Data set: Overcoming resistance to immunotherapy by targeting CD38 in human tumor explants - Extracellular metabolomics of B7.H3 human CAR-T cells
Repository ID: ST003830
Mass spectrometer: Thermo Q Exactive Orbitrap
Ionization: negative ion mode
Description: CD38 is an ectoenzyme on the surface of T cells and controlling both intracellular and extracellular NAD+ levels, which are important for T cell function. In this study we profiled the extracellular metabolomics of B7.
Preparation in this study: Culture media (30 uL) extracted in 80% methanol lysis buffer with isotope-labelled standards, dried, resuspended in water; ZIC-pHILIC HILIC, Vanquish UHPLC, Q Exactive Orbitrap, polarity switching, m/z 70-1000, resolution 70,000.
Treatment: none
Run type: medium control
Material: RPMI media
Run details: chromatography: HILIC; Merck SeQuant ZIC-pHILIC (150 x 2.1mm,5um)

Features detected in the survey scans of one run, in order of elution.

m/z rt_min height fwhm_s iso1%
126.019 3.62 5.1e5 36 -
325.020 3.62 2.9e5 16 -
299.041 3.64 3.2e5 22 -
225.051 3.68 1.8e6 24 12
147.066 3.68 3.4e5 22 -
125.072 3.68 3.2e5 22 -
313.056 3.68 2.6e5 28 -
111.056 3.70 7.3e5 14 -
243.051 3.70 7.3e5 21 11
165.055 3.70 3.4e5 17 -
350.017 3.70 3.1e5 14 -
212.002 3.70 2.6e5 13 -
145.014 3.72 1.8e6 32 -
221.030 3.72 4.0e5 29 -
190.048 3.72 3.0e5 15 -
211.072 3.73 2.9e6 17 10
178.047 3.73 2.1e6 27 18
132.056 3.73 1.8e6 5 -
124.004 3.73 1.3e6 7 -
232.924 3.73 1.3e6 6 -
137.035 3.73 1.2e6 24 -
138.056 3.73 1.1e6 23 9
171.067 3.73 9.4e5 5 -
133.052 3.73 6.6e5 5 -
118.041 3.73 6.5e5 5 -
149.047 3.73 6.0e5 16 -
345.126 3.73 5.7e5 10 18
130.041 3.73 5.7e5 6 -
210.078 3.73 3.2e5 6 -
194.046 3.75 1.4e6 20 10
166.051 3.75 9.8e5 17 13
359.043 3.77 3.6e5 9 -
122.061 3.77 3.3e5 17 -
251.913 3.77 3.2e5 16 -
306.079 3.77 2.7e5 9 -
227.997 3.79 2.5e6 16 9
115.003 3.79 6.9e5 25 -
203.002 3.79 4.0e5 15 -
196.072 3.79 2.7e5 14 -
73.029 3.81 8.7e5 12 -
126.056 3.81 6.0e5 22 -
232.119 3.81 3.2e5 29 -
204.033 3.83 2.1e6 20 -
133.992 3.83 5.8e5 16 -
177.022 3.85 1.3e6 21 9
194.049 3.85 6.7e5 22 -
248.997 3.85 5.0e5 17 -
336.083 3.85 4.3e5 25 21
174.077 3.85 3.1e5 29 -
155.018 3.85 3.0e5 17 -
99.009 3.87 2.8e6 13 5
357.101 3.87 2.2e6 31 -
228.051 3.87 9.9e5 31 10
185.009 3.87 7.6e5 20 -
153.030 3.87 6.5e5 16 -
125.035 3.87 5.9e5 18 -
247.045 3.87 4.8e5 23 -
204.051 3.87 3.8e5 23 -
218.067 3.93 7.0e5 14 -
358.105 3.93 4.3e5 32 -
393.112 3.93 4.1e5 36 23
164.035 3.93 3.9e5 24 -
474.136 3.93 2.7e5 13 -
182.046 3.95 8.2e5 40 -
154.947 3.95 7.2e5 9 -
355.074 3.95 5.2e5 30 -
213.051 3.95 4.7e5 18 -
248.056 3.95 4.7e5 17 -
105.046 3.95 3.2e5 41 -
198.991 3.95 2.7e5 13 -
295.039 3.95 2.6e5 20 -
224.020 3.97 1.1e6 13 11
180.030 3.97 5.8e5 30 -
117.019 3.97 5.0e5 18 -
136.040 3.97 4.4e5 38 -
205.069 3.97 4.2e5 20 -
429.027 3.99 3.1e5 35 -
145.052 4.02 2.2e6 5 -
132.056 4.02 2.1e6 9 -
163.062 4.02 1.6e6 5 -
121.052 4.02 1.6e6 5 -
171.067 4.02 1.1e6 10 -
148.051 4.02 9.8e5 9 -
175.062 4.02 7.7e5 5 -
159.067 4.02 7.3e5 5 -
136.051 4.02 7.2e5 5 -
108.020 4.02 5.2e5 16 -
189.078 4.02 5.1e5 5 -
150.067 4.02 4.9e5 5 -
177.078 4.02 4.9e5 6 -
173.083 4.02 4.4e5 6 -
82.041 4.02 4.1e5 6 -
162.067 4.02 4.1e5 9 -
92.025 4.02 3.5e5 13 -
228.089 4.02 3.3e5 13 -
196.025 4.02 3.2e5 35 -
138.067 4.02 3.2e5 17 -
90.010 4.02 3.1e5 33 -
201.078 4.02 2.9e5 13 -
194.940 4.02 2.8e5 8 -
212.094 4.02 2.6e5 10 -
213.088 4.02 2.6e5 24 -
258.061 4.04 3.8e5 43 -
169.062 4.06 2.5e6 38 9
115.040 4.06 2.5e6 14 6
245.030 4.06 2.4e6 21 10
127.003 4.06 2.2e6 22 5
333.091 4.06 1.8e6 37 23
154.070 4.06 1.7e6 30 -
589.161 4.06 9.2e5 23 33
157.077 4.06 9.1e5 32 -
241.046 4.06 5.5e5 18 -
188.092 4.06 4.0e5 33 -
188.035 4.06 2.8e5 16 -
512.134 4.08 1.3e6 24 20
103.040 4.12 2.9e6 7 -
232.924 4.12 6.9e5 5 -
170.046 4.14 2.3e6 16 7
249.062 4.14 2.2e6 14 11
212.002 4.14 1.9e6 15 10
132.056 4.14 1.2e6 5 -
486.136 4.14 9.7e5 12 23
229.083 4.14 9.4e5 36 -
163.062 4.14 9.3e5 5 -
121.052 4.14 9.2e5 6 -
133.040 4.14 9.0e5 30 -
479.196 4.14 7.3e5 40 -
186.040 4.14 7.0e5 22 -
136.051 4.14 6.7e5 6 -
135.031 4.14 4.8e5 13 -
400.112 4.14 4.5e5 33 -
95.025 4.14 3.1e5 42 -
136.991 4.14 3.0e5 14 -
181.995 4.16 8.2e5 15 -
161.045 4.16 7.0e5 28 -
383.091 4.16 5.2e5 33 27
218.563 4.16 3.6e5 62 -
93.046 4.16 3.1e5 24 -
533.113 4.16 2.7e5 23 -
198.040 4.18 4.6e5 27 -
257.066 4.18 2.7e5 28 -
159.030 4.18 2.6e5 25 -
222.077 4.20 6.2e5 27 -
158.045 4.20 6.1e5 24 -
184.080 4.20 3.3e5 31 -
152.035 4.20 3.2e5 35 -
122.048 4.20 3.0e5 28 -
629.154 4.20 2.9e5 24 -
437.013 4.22 3.7e5 35 -
158.082 4.24 3.0e5 32 -
443.111 4.24 2.7e5 14 -
256.065 4.25 1.5e6 35 -
389.091 4.25 8.5e5 25 -
153.990 4.25 4.3e5 16 -
257.030 4.27 7.9e5 20 -
291.089 4.27 7.1e5 13 -
131.071 4.27 4.5e5 29 -
155.082 4.27 4.2e5 22 -
297.084 4.27 3.0e5 37 -
132.056 4.29 2.5e6 5 -
154.998 4.29 2.0e6 17 9
145.052 4.29 1.7e6 5 -
121.052 4.29 1.5e6 5 -
171.067 4.29 1.4e6 5 -
463.117 4.29 1.3e6 32 22
163.062 4.29 1.2e6 5 -
148.051 4.29 1.2e6 5 -
285.025 4.29 1.1e6 20 12
242.012 4.29 9.7e5 15 14
122.036 4.29 9.5e5 5 -
157.052 4.29 9.0e5 5 -
130.041 4.29 8.5e5 5 -
118.041 4.29 8.1e5 5 -
133.052 4.29 7.8e5 6 -
159.067 4.29 7.8e5 5 -
134.036 4.29 7.4e5 5 -
175.062 4.29 7.3e5 5 -
136.051 4.29 6.4e5 5 -
189.078 4.29 6.2e5 5 -
147.067 4.29 6.0e5 5 -
216.089 4.29 5.8e5 6 -
186.078 4.29 5.6e5 6 -
241.035 4.29 5.5e5 18 -
198.078 4.29 5.5e5 6 -
162.067 4.29 5.5e5 6 -
172.062 4.29 5.2e5 7 -
225.088 4.29 5.0e5 33 -
150.067 4.29 4.9e5 5 -
120.056 4.29 4.9e5 8 -
177.078 4.29 4.8e5 6 -
187.062 4.29 4.6e5 7 -
184.061 4.29 4.5e5 29 -
119.025 4.29 4.1e5 8 -
173.082 4.29 4.1e5 7 -
359.035 4.29 4.0e5 26 -
146.072 4.29 4.0e5 9 -
200.094 4.29 3.9e5 8 -
144.056 4.29 3.9e5 8 -
360.156 4.29 3.8e5 45 -
201.078 4.29 3.6e5 5 -
196.062 4.29 3.4e5 18 -
174.067 4.29 3.0e5 18 -
185.083 4.29 2.9e5 23 -
104.043 4.29 2.7e5 18 -
365.089 4.31 4.4e5 14 -
75.009 4.33 2.1e6 21 -
103.003 4.33 1.1e6 20 -
96.977 4.33 8.7e5 261 -
195.041 4.33 4.9e5 28 -
438.134 4.35 7.2e5 53 -
160.061 4.35 3.7e5 36 -
399.057 4.35 2.6e5 21 -
474.172 4.37 6.4e5 15 -
685.203 4.37 4.9e5 25 31
200.002 4.37 3.6e5 17 -
141.067 4.39 1.7e6 17 -
615.233 4.39 2.9e5 8 -
394.965 4.41 1.5e6 26 25
329.094 4.41 9.4e5 60 -
132.012 4.41 3.9e5 24 -
395.065 4.41 3.2e5 38 -
87.009 4.43 2.1e6 25 -
76.970 4.43 1.8e6 289 -
345.065 4.43 5.2e5 10 -
240.085 4.43 4.4e5 31 -
188.986 4.43 2.7e5 12 -
277.017 4.45 1.4e6 8 18
408.105 4.45 6.2e5 22 -
137.072 4.47 2.7e6 53 9
73.029 4.47 2.5e6 5 -
121.052 4.47 8.2e5 5 -
230.132 4.47 7.2e5 51 -
232.924 4.47 6.6e5 8 -
725.195 4.47 4.9e5 25 -
146.082 4.47 3.2e5 39 -
465.181 4.47 3.1e5 44 -
289.111 4.48 3.9e5 16 -
164.035 4.48 3.0e5 20 -
86.025 4.48 2.9e5 37 -
95.980 4.50 1.3e6 213 -
188.062 4.50 5.6e5 37 -
239.140 4.50 4.3e5 94 -
80.012 4.50 4.0e5 236 -
351.076 4.50 2.7e5 36 -
157.087 4.52 4.9e5 34 -
103.999 4.52 3.8e5 149 -
228.117 4.52 3.6e5 39 -
211.024 4.54 7.6e5 14 -
177.040 4.54 6.3e5 32 -
248.973 4.54 2.8e5 122 -
543.109 4.56 2.1e6 15 26
215.056 4.56 3.1e5 31 -
199.072 4.58 4.3e5 29 -
219.051 4.58 3.5e5 33 -
375.079 4.58 2.6e5 37 -
389.058 4.60 5.6e5 44 -
433.062 4.62 3.7e5 25 -
477.052 4.64 1.0e6 23 20
144.103 4.64 6.9e5 22 -
113.048 4.64 5.9e5 14 -
171.067 4.64 5.6e5 5 -
133.052 4.64 4.2e5 9 -
240.051 4.64 3.7e5 30 -
333.063 4.64 3.7e5 18 -
218.054 4.64 2.6e5 40 -
115.070 4.66 1.4e6 14 -
151.003 4.66 1.1e6 10 -
169.014 4.66 1.0e6 24 -
145.014 4.66 9.7e5 26 -
132.056 4.66 9.6e5 6 -
232.924 4.66 8.4e5 9 -
163.062 4.66 8.2e5 7 -
443.063 4.66 6.5e5 13 -
110.036 4.66 3.6e5 24 -
506.151 4.66 3.4e5 21 -
213.088 4.66 2.9e5 24 -
115.003 4.68 1.7e6 23 -
399.023 4.68 1.4e6 15 12
269.030 4.68 7.3e5 28 -
210.040 4.68 7.1e5 17 -
309.022 4.68 5.7e5 23 21
225.040 4.68 4.1e5 24 -
183.030 4.68 4.1e5 23 -
263.098 4.68 4.1e5 48 -
187.025 4.68 2.5e5 36 -
509.078 4.70 1.8e6 20 -
236.092 4.70 1.2e6 33 -
391.014 4.70 6.6e5 23 16
315.035 4.71 5.5e5 28 -
227.019 4.73 1.4e6 26 -
463.084 4.73 6.8e5 18 -
244.099 4.73 3.1e5 36 -
135.971 4.73 3.1e5 22 -
642.154 4.73 2.9e5 23 -
85.029 4.75 1.1e6 21 -
374.087 4.75 6.9e5 59 -
499.139 4.75 4.4e5 22 -
510.081 4.75 4.2e5 20 -
235.072 4.75 3.2e5 20 -
155.002 4.75 2.9e5 20 -
130.087 4.77 2.6e6 7 -
221.066 4.77 1.3e6 32 9
195.049 4.77 5.1e5 29 -
678.236 4.77 2.6e5 36 -
172.958 4.79 2.4e6 9 -
232.924 4.79 1.3e6 9 -
154.947 4.79 9.1e5 8 -
322.077 4.79 7.5e5 38 -
153.030 4.79 5.3e5 36 -
628.183 4.79 3.8e5 18 -
409.025 4.79 3.6e5 14 -
310.902 4.79 3.1e5 6 -
292.891 4.79 2.9e5 6 -
189.004 4.81 1.1e6 38 -
573.139 4.81 7.5e5 21 31
294.179 4.81 5.5e5 185 -
125.001 4.81 4.1e5 30 -
161.009 4.81 3.9e5 22 -
277.056 4.81 3.1e5 30 -
281.098 4.81 3.0e5 18 -
71.018 4.81 3.0e5 26 -
132.056 4.83 2.0e6 7 -
145.052 4.83 1.6e6 8 -
121.052 4.83 1.3e6 8 -
148.051 4.83 1.1e6 6 -
117.019 4.83 1.1e6 34 -
131.036 4.83 1.1e6 8 -
171.067 4.83 1.1e6 7 -
570.213 4.83 9.5e5 22 36
202.072 4.83 8.9e5 34 -
435.134 4.83 8.8e5 6 -
175.062 4.83 8.7e5 8 -
159.067 4.83 8.5e5 6 -
122.036 4.83 7.5e5 8 -
118.041 4.83 7.0e5 8 -
157.052 4.83 6.7e5 8 -
120.056 4.83 6.3e5 9 -
458.150 4.83 6.3e5 13 -
199.024 4.83 5.9e5 91 -
233.093 4.83 5.7e5 53 -
150.067 4.83 5.4e5 14 -
196.052 4.83 5.0e5 29 -
108.020 4.83 5.0e5 8 -
244.083 4.83 5.0e5 36 -
173.046 4.83 4.8e5 13 -
186.078 4.83 4.7e5 9 -
158.061 4.83 4.7e5 28 -
258.076 4.83 4.2e5 31 -
83.025 4.83 4.2e5 105 -
312.108 4.83 4.1e5 14 -
160.051 4.83 3.9e5 13 -
187.062 4.83 3.9e5 14 -
659.222 4.83 3.7e5 25 51
331.047 4.83 3.7e5 20 -
71.019 4.83 3.6e5 26 -
166.062 4.83 3.3e5 9 -
178.062 4.83 3.3e5 34 -
310.120 4.83 3.2e5 24 -
174.056 4.83 3.2e5 22 -
479.160 4.83 3.1e5 64 -
139.003 4.83 2.6e5 28 -
164.064 4.85 1.5e6 9 -
163.062 4.85 1.1e6 9 -
221.030 4.85 7.9e5 31 -
350.036 4.85 4.9e5 24 -
706.215 4.85 4.4e5 21 -
685.203 4.85 3.7e5 11 -
164.058 4.85 3.4e5 8 -
177.078 4.85 3.2e5 8 -
337.067 4.87 2.6e6 32 16
307.097 4.87 1.2e6 49 -
165.069 4.87 9.5e5 13 -
307.135 4.87 6.3e5 53 -
150.056 4.87 4.5e5 34 -
153.019 4.87 4.4e5 22 -
125.024 4.87 4.2e5 34 -
305.096 4.87 3.6e5 43 -
312.094 4.87 3.5e5 29 -
76.779 4.87 3.4e5 55 -
149.994 4.87 3.1e5 130 -
309.117 4.89 2.8e6 55 -
307.093 4.89 1.5e6 53 -
204.064 4.89 1.1e6 14 -
265.074 4.89 9.4e5 34 19
323.107 4.89 7.2e5 51 -
156.075 4.89 6.1e5 17 -
253.075 4.89 4.6e5 28 -
323.140 4.89 4.6e5 17 -
154.062 4.89 3.4e5 30 -
216.051 4.89 2.8e5 20 -
454.066 4.91 2.4e6 17 17
173.095 4.91 2.0e6 15 -
546.154 4.91 7.9e5 14 39
410.087 4.91 6.7e5 14 -
187.108 4.91 4.3e5 13 -
681.163 4.91 3.6e5 13 -
306.058 4.91 3.3e5 14 -
271.045 4.91 2.9e5 18 -
307.083 4.91 2.9e5 51 -
595.172 4.92 1.7e6 14 28
